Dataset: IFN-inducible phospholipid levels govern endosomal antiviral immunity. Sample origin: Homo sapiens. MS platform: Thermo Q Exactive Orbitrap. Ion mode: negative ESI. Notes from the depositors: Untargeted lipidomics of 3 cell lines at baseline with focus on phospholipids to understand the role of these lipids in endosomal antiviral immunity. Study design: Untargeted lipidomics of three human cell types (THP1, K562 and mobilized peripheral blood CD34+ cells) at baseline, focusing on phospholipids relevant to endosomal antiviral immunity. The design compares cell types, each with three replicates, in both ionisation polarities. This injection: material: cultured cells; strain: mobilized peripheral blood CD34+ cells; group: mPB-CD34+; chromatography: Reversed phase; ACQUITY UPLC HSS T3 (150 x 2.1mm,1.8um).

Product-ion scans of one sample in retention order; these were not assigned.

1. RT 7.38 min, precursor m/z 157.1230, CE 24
minor (0-8%): 98.938; 57.974; 113.096; 97.065; 92.076
intermediate (8-33%): 100.932; 113.925; 59.012
dominant (33-100%): 115.920; 157.123

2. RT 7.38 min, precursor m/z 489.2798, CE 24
intermediate (8-33%): 284.115; 325.186; 355.931; 333.652; 142.902; 92.074
dominant (33-100%): 283.112

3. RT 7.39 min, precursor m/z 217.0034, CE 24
minor (0-8%): 63.995
intermediate (8-33%): 215.010; 61.987; 171.887; 111.000; 92.075
dominant (33-100%): 59.013; 174.992; 217.003

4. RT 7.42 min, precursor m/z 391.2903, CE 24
dominant (33-100%): 59.013

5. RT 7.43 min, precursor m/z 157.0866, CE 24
minor (0-8%): 98.938; 116.927; 89.023; 113.096
intermediate (8-33%): 100.933; 113.925; 157.087; 59.013; 57.974
dominant (33-100%): 115.920

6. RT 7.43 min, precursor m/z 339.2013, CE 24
minor (0-8%): 92.074; 82.065; 56.031
dominant (33-100%): 339.201

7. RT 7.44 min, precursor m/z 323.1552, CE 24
intermediate (8-33%): 191.058; 106.874; 219.201; 61.987; 83.007; 104.141; 68.054
dominant (33-100%): 323.155

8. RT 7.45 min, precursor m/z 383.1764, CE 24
intermediate (8-33%): 323.153; 163.899; 161.947; 61.987; 84.025; 98.090
dominant (33-100%): 59.013

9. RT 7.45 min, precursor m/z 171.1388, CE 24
minor (0-8%): 109.065; 50.074
intermediate (8-33%): 127.112; 168.989; 154.947; 89.023; 61.987; 153.092
dominant (33-100%): 171.138

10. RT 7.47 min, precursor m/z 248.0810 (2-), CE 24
intermediate (8-33%): 301.973; 361.222; 62.827; 161.004; 435.560; 341.068; 148.331; 74.170; 131.469
dominant (33-100%): 248.081

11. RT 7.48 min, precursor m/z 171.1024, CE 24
intermediate (8-33%): 89.023; 83.023; 168.990; 64.057; 69.102; 144.841
dominant (33-100%): 171.102; 127.112

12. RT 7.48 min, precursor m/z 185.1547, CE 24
intermediate (8-33%): 115.920; 116.928; 183.102; 183.138; 145.177; 59.013
dominant (33-100%): 185.155

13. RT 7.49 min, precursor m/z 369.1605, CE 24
dominant (33-100%): 292.275; 135.977; 145.967; 61.924; 71.970

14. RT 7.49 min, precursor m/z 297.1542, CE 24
minor (0-8%): 129.877; 221.056; 169.056; 149.037; 61.987; 132.867; 69.026; 105.087
dominant (33-100%): 297.154

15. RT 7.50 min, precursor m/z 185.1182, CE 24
intermediate (8-33%): 183.139; 115.866; 83.024; 59.012; 86.891; 62.024
dominant (33-100%): 185.118; 115.920

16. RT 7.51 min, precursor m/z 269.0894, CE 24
intermediate (8-33%): 267.233; 159.855; 72.882
dominant (33-100%): 59.013

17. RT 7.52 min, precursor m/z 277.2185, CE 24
intermediate (8-33%): 209.266; 248.178; 59.999
dominant (33-100%): 277.218

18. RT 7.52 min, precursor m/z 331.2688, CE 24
intermediate (8-33%): 123.656; 151.050; 299.434; 199.460; 66.895; 77.810; 58.436
dominant (33-100%): 331.269

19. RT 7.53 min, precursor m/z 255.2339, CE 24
minor (0-8%): 253.218
dominant (33-100%): 255.233

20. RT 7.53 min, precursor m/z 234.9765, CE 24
minor (0-8%): 207.952; 191.984; 233.155; 73.106; 52.899
dominant (33-100%): 59.013

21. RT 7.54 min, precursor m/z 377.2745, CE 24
dominant (33-100%): 92.075; 300.901; 311.263; 137.819; 98.028; 65.997

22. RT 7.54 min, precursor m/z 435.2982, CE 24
intermediate (8-33%): 59.015; 263.942; 118.000
dominant (33-100%): 59.013

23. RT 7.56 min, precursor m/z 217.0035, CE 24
minor (0-8%): 91.995
intermediate (8-33%): 215.010; 61.987; 171.884
dominant (33-100%): 59.013; 174.992; 217.003

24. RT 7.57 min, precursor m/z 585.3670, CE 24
dominant (33-100%): 585.360; 83.049; 542.595; 181.780; 290.747; 61.987; 111.907; 52.918

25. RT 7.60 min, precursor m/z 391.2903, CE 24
minor (0-8%): 60.016
dominant (33-100%): 59.013

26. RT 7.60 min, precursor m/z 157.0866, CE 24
minor (0-8%): 59.012; 57.974; 113.096; 89.023; 116.927; 98.938
intermediate (8-33%): 100.932; 113.925; 157.087
dominant (33-100%): 115.920

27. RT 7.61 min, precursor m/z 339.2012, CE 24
minor (0-8%): 151.808; 91.048; 84.889; 217.895
dominant (33-100%): 339.201

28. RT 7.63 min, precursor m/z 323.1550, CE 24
intermediate (8-33%): 191.056; 192.381; 169.435; 54.969
dominant (33-100%): 323.153

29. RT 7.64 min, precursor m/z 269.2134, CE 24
intermediate (8-33%): 237.870; 267.233; 81.905; 196.237; 79.976
dominant (33-100%): 269.213; 59.013

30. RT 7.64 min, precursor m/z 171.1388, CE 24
minor (0-8%): 164.904
intermediate (8-33%): 127.112; 154.946; 89.023; 127.076; 61.987; 153.092; 59.012; 83.024
dominant (33-100%): 171.139

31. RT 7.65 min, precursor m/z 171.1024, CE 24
minor (0-8%): 138.859; 153.092; 83.024; 163.072; 59.012
intermediate (8-33%): 127.112; 89.023; 154.947; 92.076
dominant (33-100%): 171.102

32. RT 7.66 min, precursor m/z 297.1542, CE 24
minor (0-8%): 61.987; 80.901; 56.907
dominant (33-100%): 297.154

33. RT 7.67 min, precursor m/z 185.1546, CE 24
intermediate (8-33%): 140.938; 183.139; 59.012; 92.074; 183.102; 141.092; 93.978
dominant (33-100%): 185.155; 115.919

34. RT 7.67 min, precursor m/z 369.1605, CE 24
dominant (33-100%): 239.740; 344.570; 110.499; 82.093; 77.388

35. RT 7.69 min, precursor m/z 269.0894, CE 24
intermediate (8-33%): 267.234; 216.223; 82.017; 102.011
dominant (33-100%): 59.012

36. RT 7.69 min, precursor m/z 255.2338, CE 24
minor (0-8%): 253.217
dominant (33-100%): 255.233

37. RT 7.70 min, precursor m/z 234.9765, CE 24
minor (0-8%): 191.984; 207.952; 234.978; 233.156; 129.162; 73.896
dominant (33-100%): 59.013

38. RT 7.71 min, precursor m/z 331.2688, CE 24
intermediate (8-33%): 89.023; 280.900; 128.934; 63.043
dominant (33-100%): 331.268

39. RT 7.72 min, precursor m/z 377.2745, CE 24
dominant (33-100%): 76.099; 160.860; 85.019; 73.108

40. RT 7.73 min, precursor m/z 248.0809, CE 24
intermediate (8-33%): 184.001; 114.454; 94.251; 68.122; 89.732; 89.683; 66.270; 53.882
dominant (33-100%): 248.081

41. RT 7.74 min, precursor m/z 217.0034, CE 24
intermediate (8-33%): 215.010; 171.885; 199.851; 61.987; 116.927
dominant (33-100%): 59.013; 217.003; 174.992

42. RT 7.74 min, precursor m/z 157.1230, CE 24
minor (0-8%): 57.974; 59.012; 113.096; 98.938; 99.925; 116.928
intermediate (8-33%): 100.932; 113.925
dominant (33-100%): 115.920; 157.123

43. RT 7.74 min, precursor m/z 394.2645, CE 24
minor (0-8%): 65.980; 56.997
intermediate (8-33%): 61.987; 60.016; 79.089
dominant (33-100%): 59.013

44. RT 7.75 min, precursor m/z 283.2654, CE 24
minor (0-8%): 281.248
dominant (33-100%): 283.265

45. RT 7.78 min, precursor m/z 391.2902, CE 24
minor (0-8%): 60.016; 331.269
dominant (33-100%): 59.013

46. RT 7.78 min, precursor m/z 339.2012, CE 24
minor (0-8%): 196.809
dominant (33-100%): 339.201

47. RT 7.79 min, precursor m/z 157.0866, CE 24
minor (0-8%): 59.012; 116.928; 113.096; 139.076
intermediate (8-33%): 113.925; 157.086; 57.974; 98.938
dominant (33-100%): 115.920; 100.932

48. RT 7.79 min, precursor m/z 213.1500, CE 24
intermediate (8-33%): 168.989; 180.859; 59.013; 91.039; 82.019
dominant (33-100%): 213.151; 61.987

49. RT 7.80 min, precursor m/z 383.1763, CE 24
minor (0-8%): 59.091; 61.990; 61.987
intermediate (8-33%): 112.963; 201.028
dominant (33-100%): 59.013; 323.154

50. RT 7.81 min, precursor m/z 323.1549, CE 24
intermediate (8-33%): 66.389; 136.573; 62.603
dominant (33-100%): 323.156

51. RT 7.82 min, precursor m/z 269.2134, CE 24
intermediate (8-33%): 267.235; 76.964; 244.303; 167.102
dominant (33-100%): 269.215; 59.013

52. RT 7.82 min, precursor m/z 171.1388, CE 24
minor (0-8%): 109.921; 125.097; 59.012
intermediate (8-33%): 127.112; 154.947; 61.987; 89.023; 153.091
dominant (33-100%): 171.139

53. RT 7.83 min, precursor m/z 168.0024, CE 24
intermediate (8-33%): 131.176; 134.083; 102.048; 125.071; 57.055; 54.036
dominant (33-100%): 83.024; 61.987

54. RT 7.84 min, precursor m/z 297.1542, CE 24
minor (0-8%): 187.067; 289.768; 222.229; 94.935; 55.086; 58.887
dominant (33-100%): 297.154

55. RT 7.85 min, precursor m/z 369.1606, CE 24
dominant (33-100%): 349.812; 113.099; 110.850; 61.987; 250.083; 94.012

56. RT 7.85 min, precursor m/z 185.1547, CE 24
intermediate (8-33%): 115.920; 183.102; 59.012; 116.941; 141.092; 92.958
dominant (33-100%): 185.154

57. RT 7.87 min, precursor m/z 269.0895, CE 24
intermediate (8-33%): 267.234; 92.075; 144.825
dominant (33-100%): 59.013

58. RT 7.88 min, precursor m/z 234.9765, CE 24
minor (0-8%): 233.154; 191.984; 89.872
dominant (33-100%): 59.013

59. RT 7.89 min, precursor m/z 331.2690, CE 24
intermediate (8-33%): 61.987; 193.059; 125.889; 147.956
dominant (33-100%): 331.268

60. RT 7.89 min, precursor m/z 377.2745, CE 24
dominant (33-100%): 128.813; 222.340; 97.800; 112.823; 59.730; 138.039; 169.343; 81.727; 86.044; 67.312

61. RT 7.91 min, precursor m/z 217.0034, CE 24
intermediate (8-33%): 215.010; 171.885; 61.987; 92.074; 212.800; 142.136; 152.045
dominant (33-100%): 59.013; 174.992; 217.003

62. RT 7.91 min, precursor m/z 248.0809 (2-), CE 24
intermediate (8-33%): 260.543; 79.579; 145.235; 356.987; 294.910; 57.812; 278.645; 117.888; 87.276
dominant (33-100%): 248.080

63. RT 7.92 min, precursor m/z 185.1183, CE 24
intermediate (8-33%): 141.128
dominant (33-100%): 185.118; 115.920

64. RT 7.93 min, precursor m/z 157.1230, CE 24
minor (0-8%): 59.012; 98.938; 113.096; 57.974; 116.928; 89.023
intermediate (8-33%): 113.925
dominant (33-100%): 115.920; 157.123; 100.932

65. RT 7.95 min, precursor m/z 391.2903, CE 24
minor (0-8%): 60.016
dominant (33-100%): 59.013

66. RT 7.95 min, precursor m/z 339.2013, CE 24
minor (0-8%): 183.013; 111.977; 184.043; 56.944; 50.025
dominant (33-100%): 339.201

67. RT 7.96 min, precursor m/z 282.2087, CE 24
intermediate (8-33%): 50.970
dominant (33-100%): 282.208; 264.197

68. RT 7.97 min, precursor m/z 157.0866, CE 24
minor (0-8%): 57.974; 113.096; 139.076; 89.023
intermediate (8-33%): 100.933; 157.086; 113.925; 59.012; 98.938
dominant (33-100%): 115.920

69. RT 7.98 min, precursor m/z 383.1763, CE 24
minor (0-8%): 86.073
intermediate (8-33%): 323.155; 150.809
dominant (33-100%): 59.013

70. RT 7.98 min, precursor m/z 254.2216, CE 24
intermediate (8-33%): 179.010; 241.853; 53.010
dominant (33-100%): 254.222

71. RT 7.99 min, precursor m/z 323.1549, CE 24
intermediate (8-33%): 310.868; 262.795; 205.080; 138.995
dominant (33-100%): 323.154; 191.057

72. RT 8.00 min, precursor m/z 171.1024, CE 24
minor (0-8%): 64.064
intermediate (8-33%): 127.112; 89.023; 153.092; 127.075; 83.024; 154.946; 61.987; 59.012
dominant (33-100%): 171.102

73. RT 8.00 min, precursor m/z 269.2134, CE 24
intermediate (8-33%): 237.873; 92.076; 254.109; 233.856; 58.914
dominant (33-100%): 269.213; 59.012

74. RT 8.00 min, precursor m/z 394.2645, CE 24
minor (0-8%): 60.943
intermediate (8-33%): 61.987; 92.074; 311.169; 60.016
dominant (33-100%): 59.012

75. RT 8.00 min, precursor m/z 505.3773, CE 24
intermediate (8-33%): 164.044; 428.206; 216.964; 259.061; 202.979; 133.085; 73.016; 63.991
dominant (33-100%): 59.012

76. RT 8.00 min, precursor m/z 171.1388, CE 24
intermediate (8-33%): 154.947; 59.013; 89.023; 83.024; 169.087; 168.989
dominant (33-100%): 171.138; 127.112

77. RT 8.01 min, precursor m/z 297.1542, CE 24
minor (0-8%): 265.061; 176.175; 251.167; 277.247; 104.939
dominant (33-100%): 297.154

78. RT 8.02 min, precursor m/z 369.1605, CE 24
dominant (33-100%): 68.594; 337.400; 52.468; 67.189

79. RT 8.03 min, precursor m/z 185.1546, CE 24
intermediate (8-33%): 92.074; 116.928; 141.091; 183.102; 61.987; 59.013; 64.947; 52.057
dominant (33-100%): 185.154; 115.919

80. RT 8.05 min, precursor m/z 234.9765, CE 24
minor (0-8%): 145.284; 97.608; 61.987; 104.707; 190.423; 201.619; 59.435
intermediate (8-33%): 191.984
dominant (33-100%): 59.013

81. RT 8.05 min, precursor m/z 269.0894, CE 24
intermediate (8-33%): 267.235; 237.872; 179.051; 143.035; 100.066
dominant (33-100%): 59.013

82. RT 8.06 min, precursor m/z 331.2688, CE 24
intermediate (8-33%): 162.011; 243.841; 309.809; 90.975
dominant (33-100%): 331.268

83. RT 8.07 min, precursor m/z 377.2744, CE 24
dominant (33-100%): 61.987; 209.050; 257.039; 101.062; 190.183; 58.905

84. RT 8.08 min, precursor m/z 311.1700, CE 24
minor (0-8%): 151.927; 72.973; 173.076
dominant (33-100%): 311.170

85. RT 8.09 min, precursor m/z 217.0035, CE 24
minor (0-8%): 62.029
intermediate (8-33%): 61.987; 215.010; 171.886
dominant (33-100%): 59.013; 174.992; 217.003

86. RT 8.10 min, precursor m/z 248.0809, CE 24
intermediate (8-33%): 193.811; 226.067; 94.083
dominant (33-100%): 248.080

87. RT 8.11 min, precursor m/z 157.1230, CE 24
minor (0-8%): 57.974; 59.012; 113.096; 98.938; 89.023; 139.075
intermediate (8-33%): 100.932; 113.925
dominant (33-100%): 115.920; 157.123

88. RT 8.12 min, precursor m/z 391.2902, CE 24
minor (0-8%): 60.016
dominant (33-100%): 59.013

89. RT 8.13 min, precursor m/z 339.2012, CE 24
minor (0-8%): 61.987; 239.790; 307.920; 184.173; 198.128; 55.895
dominant (33-100%): 339.201

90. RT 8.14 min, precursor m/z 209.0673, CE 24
intermediate (8-33%): 127.001; 76.969; 191.055; 207.013; 59.013; 66.072; 57.939
dominant (33-100%): 209.067

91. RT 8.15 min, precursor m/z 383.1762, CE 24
minor (0-8%): 201.919; 302.988; 102.005; 58.904
intermediate (8-33%): 324.158; 196.229; 346.692; 241.932
dominant (33-100%): 59.013; 323.154

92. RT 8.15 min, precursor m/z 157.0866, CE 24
minor (0-8%): 57.974; 92.074; 98.938; 116.927; 113.096
intermediate (8-33%): 100.932; 113.925; 157.086; 59.012
dominant (33-100%): 115.920

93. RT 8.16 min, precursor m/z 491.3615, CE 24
dominant (33-100%): 373.360; 92.073; 404.958; 277.155; 74.081; 65.090

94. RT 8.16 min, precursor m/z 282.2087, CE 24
dominant (33-100%): 282.210; 97.016

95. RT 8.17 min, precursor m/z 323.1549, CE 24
intermediate (8-33%): 61.987; 74.088; 78.958; 100.032; 237.245; 64.975; 87.009
dominant (33-100%): 323.151; 191.056

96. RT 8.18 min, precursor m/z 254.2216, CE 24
minor (0-8%): 92.076; 141.831
dominant (33-100%): 254.221

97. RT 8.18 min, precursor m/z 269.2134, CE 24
intermediate (8-33%): 267.234; 237.872; 103.922; 97.015; 71.053; 60.079; 59.983
dominant (33-100%): 269.214; 59.013

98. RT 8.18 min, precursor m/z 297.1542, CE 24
minor (0-8%): 92.075; 66.035; 183.013
dominant (33-100%): 297.154

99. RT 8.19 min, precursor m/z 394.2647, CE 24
intermediate (8-33%): 61.987; 311.170; 325.185; 78.925; 122.115; 60.016
dominant (33-100%): 59.013

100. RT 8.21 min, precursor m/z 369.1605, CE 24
dominant (33-100%): 329.109; 211.128; 57.007; 61.987
